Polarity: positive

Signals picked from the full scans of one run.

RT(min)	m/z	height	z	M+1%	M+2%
10.15	189.930	1.2e1	-	-	-
10.15	178.993	9.8e0	-	-	-
10.15	156.988	8.6e0	-	-	-
10.15	162.987	8.1e0	-	-	-
10.15	1756.482	3.0e0	-	-	-
10.15	174.965	3.0e0	-	-	-
10.17	391.295	1.2e1	-	-	-
10.17	287.856	6.1e0	-	-	-
10.17	100.690	3.0e0	-	-	-
10.19	209.194	1.7e1	-	-	-
10.20	135.121	2.5e1	-	-	-
10.20	110.979	9.5e0	-	-	-
10.20	185.984	7.1e0	-	-	-
10.20	347.303	5.1e0	-	-	-
10.20	146.068	4.1e0	-	-	-
10.25	182.965	2.4e1	-	-	-
10.25	185.926	2.2e1	-	-	-
10.25	178.996	1.5e1	-	-	-
10.25	108.966	1.3e1	-	-	-
10.25	112.520	1.1e1	-	-	-
10.27	102.510	1.7e1	-	-	-
10.29	282.899	4.1e0	-	-	-
10.30	250.870	1.3e1	-	-	-
10.30	267.896	1.2e1	-	-	-
10.30	161.971	8.1e0	-	-	-
10.32	140.954	2.7e1	-	-	-
10.32	243.890	2.4e1	-	-	-
10.32	112.959	1.3e1	-	-	-
10.34	112.964	1.5e1	-	-	-
10.34	128.957	1.1e1	-	-	-
10.34	171.153	8.1e0	-	-	-
10.34	252.865	8.1e0	-	-	-
10.34	179.072	7.1e0	-	-	-
10.34	100.423	5.1e0	-	-	-
10.34	286.910	5.1e0	-	-	-
10.36	174.960	6.7e0	-	-	-
10.36	211.434	6.1e0	-	-	-
10.39	135.972	1.9e1	-	-	-
10.41	250.863	1.5e1	-	-	-
10.41	316.324	8.1e0	-	-	-
10.44	185.929	1.4e1	-	-	-
10.44	102.007	4.1e0	-	-	-
10.44	195.991	4.1e0	-	-	-
10.46	181.929	1.4e1	-	-	-
10.46	391.285	1.3e1	-	-	-
10.47	111.522	1.9e1	-	-	-
10.47	158.005	1.4e1	-	-	-
10.47	102.507	1.3e1	-	-	-
10.49	112.519	1.5e1	-	-	-
10.49	113.018	1.3e1	-	-	-
10.49	100.444	7.1e0	-	-	-
10.49	102.013	6.1e0	-	-	-
10.49	368.156	3.0e0	-	-	-
10.51	158.010	1.0e1	-	-	-
10.53	114.970	1.6e1	-	-	-
10.53	313.911	1.2e1	-	-	-
10.53	391.297	1.0e1	-	-	-
10.53	112.961	1.0e1	-	-	-
10.54	184.931	2.2e1	-	-	-
10.54	299.890	7.7e0	-	-	-
10.58	187.927	2.4e1	-	-	-
10.58	153.966	1.4e1	-	-	-
10.58	291.906	1.1e1	-	-	-
10.58	281.047	8.1e0	-	-	-
10.59	243.890	2.7e1	-	-	-
10.59	128.034	9.1e0	-	-	-
10.59	100.752	3.0e0	-	-	-
10.61	126.972	8.1e0	-	-	-
10.63	252.862	9.1e0	-	-	-
10.63	149.934	9.1e0	-	-	-
10.63	111.973	7.1e0	-	-	-
10.64	100.647	3.0e0	-	-	-
10.66	119.962	1.6e1	-	-	-
10.66	245.881	1.4e1	-	-	-
10.66	103.967	1.3e1	-	-	-
10.66	223.993	8.6e0	-	-	-
10.66	124.968	7.1e0	-	-	-
10.70	102.509	1.7e1	-	-	-
10.70	108.517	1.4e1	-	-	-
10.70	130.970	1.3e1	-	-	-
10.70	108.968	7.9e0	-	-	-
10.71	187.931	2.4e1	-	-	-
10.71	114.963	1.8e1	-	-	-
10.71	153.961	1.5e1	-	-	-
10.71	189.931	1.1e1	-	-	-
10.71	156.998	7.4e0	-	-	-
10.71	282.238	5.1e0	-	-	-
10.73	482.833	7.1e0	-	-	-
10.75	154.971	2.6e1	-	-	-
10.75	178.992	1.2e1	-	-	-
10.75	153.129	8.1e0	-	-	-
10.75	113.015	6.1e0	-	-	-
10.76	202.133	2.6e1	-	-	-
10.76	125.968	2.4e1	-	-	-
10.78	185.928	1.9e1	-	-	-
10.78	124.964	1.3e1	-	-	-
10.78	519.346	1.0e1	-	-	-
10.78	109.515	5.1e0	-	-	-
10.80	284.909	8.1e0	-	-	-
10.80	102.093	8.1e0	-	-	-
10.80	179.075	6.1e0	-	-	-
10.80	286.915	3.0e0	-	-	-
10.81	142.992	2.7e1	-	-	-
10.81	116.979	8.1e0	-	-	-
10.85	111.523	1.2e1	-	-	-
10.85	155.973	1.0e1	-	-	-
10.85	101.363	3.0e0	-	-	-
10.87	250.866	1.2e1	-	-	-
10.87	267.901	9.0e0	-	-	-
10.87	260.887	6.1e0	-	-	-
10.88	223.992	1.1e1	-	-	-
10.90	181.936	1.3e1	-	-	-
10.90	102.507	1.3e1	-	-	-
10.90	246.880	4.1e0	-	-	-
10.92	124.961	1.1e1	-	-	-
10.93	125.967	1.5e1	-	-	-
10.93	183.927	9.1e0	-	-	-
10.97	109.970	1.1e1	-	-	-
10.98	182.969	2.6e1	-	-	-
10.98	108.520	1.3e1	-	-	-
10.98	112.959	1.0e1	-	-	-
10.98	146.959	8.1e0	-	-	-
10.98	100.246	4.1e0	-	-	-
11.00	495.338	7.1e0	-	-	-
11.04	110.983	7.1e0	-	-	-
11.05	184.925	1.1e1	-	-	-
11.05	103.964	9.1e0	-	-	-
11.05	102.966	6.1e0	-	-	-
11.07	103.967	8.1e0	-	-	-
11.09	187.928	2.2e1	-	-	-
11.09	185.924	1.7e1	-	-	-
11.09	494.324	1.6e1	-	-	-
11.09	241.889	1.4e1	-	-	-
11.09	272.889	8.1e0	-	-	-
11.09	289.876	5.1e0	-	-	-
11.10	100.960	1.7e1	-	-	-
11.10	189.931	1.3e1	-	-	-
11.10	100.048	4.1e0	-	-	-
11.12	126.967	7.9e0	-	-	-
11.12	111.525	6.7e0	-	-	-
11.12	109.518	6.1e0	-	-	-
11.12	179.070	4.1e0	-	-	-
11.12	242.889	3.0e0	-	-	-
11.14	108.965	1.7e1	-	-	-
11.14	252.863	1.2e1	-	-	-
11.17	153.966	1.5e1	-	-	-
11.19	154.973	1.7e1	-	-	-
11.21	140.952	2.2e1	-	-	-
11.21	187.930	2.0e1	-	-	-
11.21	135.974	1.7e1	-	-	-
11.21	128.034	8.1e0	-	-	-
11.22	100.959	2.2e1	-	-	-
11.22	397.391	1.8e1	-	-	-
11.22	102.505	1.2e1	-	-	-
11.22	306.903	8.1e0	-	-	-
11.24	308.894	5.1e0	-	-	-
11.26	158.965	3.0e1	-	-	-
11.26	185.927	1.5e1	-	-	-
11.26	128.958	9.1e0	-	-	-
11.26	179.074	8.1e0	-	-	-
11.27	154.965	1.4e1	-	-	-
11.29	297.089	1.2e1	-	-	-
11.29	313.909	8.1e0	-	-	-
11.29	161.976	7.9e0	-	-	-
11.29	171.149	6.1e0	-	-	-
11.29	156.992	5.1e0	-	-	-
11.31	281.257	5.1e0	-	-	-
11.32	250.870	1.8e1	-	-	-
11.32	144.965	9.1e0	-	-	-
11.32	133.934	7.1e0	-	-	-
11.34	119.963	2.3e1	-	-	-
11.34	126.965	5.5e0	-	-	-
11.36	397.398	1.6e1	-	-	-
11.38	186.990	2.4e1	-	-	-
11.38	100.208	3.0e0	-	-	-
11.39	158.007	1.4e1	-	-	-
11.41	184.931	1.2e1	-	-	-
11.41	153.961	1.1e1	-	-	-
11.41	109.516	6.1e0	-	-	-
11.41	292.895	3.0e0	-	-	-
11.43	291.897	1.0e1	-	-	-
11.43	211.432	5.1e0	-	-	-
11.44	187.931	2.3e1	-	-	-
11.44	140.950	1.8e1	-	-	-
11.44	181.929	1.7e1	-	-	-
11.44	128.031	9.1e0	-	-	-
11.44	412.204	5.8e0	-	-	-
11.49	125.969	1.9e1	-	-	-
11.49	111.522	1.3e1	-	-	-
11.49	110.974	1.1e1	-	-	-
11.51	142.993	2.4e1	-	-	-
11.51	154.968	1.9e1	-	-	-
11.51	102.509	1.5e1	-	-	-
11.53	159.968	7.1e0	-	-	-
11.56	102.013	4.1e0	-	-	-
11.61	140.955	1.9e1	-	-	-
11.61	144.977	1.2e1	-	-	-
11.61	183.966	7.1e0	-	-	-
11.61	130.970	4.1e0	-	-	-
11.63	147.954	1.2e1	-	-	-
